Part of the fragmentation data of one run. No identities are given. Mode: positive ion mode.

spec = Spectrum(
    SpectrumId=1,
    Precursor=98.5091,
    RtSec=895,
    peak_list={76.9971: 53, 77.9968: 136, 86.0013: 37, 86.9997: 999, 88.9507: 30, 90.9454: 60, 96.0065: 844, 96.0501: 42}
)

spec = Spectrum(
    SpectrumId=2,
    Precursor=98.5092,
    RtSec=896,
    peak_list={76.9973: 65, 77.9946: 90, 82.9944: 57, 86.0016: 149, 86.9653: 44, 87.0013: 999, 90.9446: 59, 95.8783: 33, 96.0061: 521, 96.9963: 57}
)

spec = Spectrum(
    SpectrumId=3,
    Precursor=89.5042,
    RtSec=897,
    peak_list={77.9949: 131, 79.9940: 35, 86.9352: 37, 87.0009: 999}
)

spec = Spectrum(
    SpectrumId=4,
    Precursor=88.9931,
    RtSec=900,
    peak_list={77.9957: 249, 82.9939: 112, 86.0028: 126, 87.0013: 999}
)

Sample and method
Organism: Citrus sinensis
Mass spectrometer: maXis 4G
Sample: extract: ethanol (100%); material: leaf
Data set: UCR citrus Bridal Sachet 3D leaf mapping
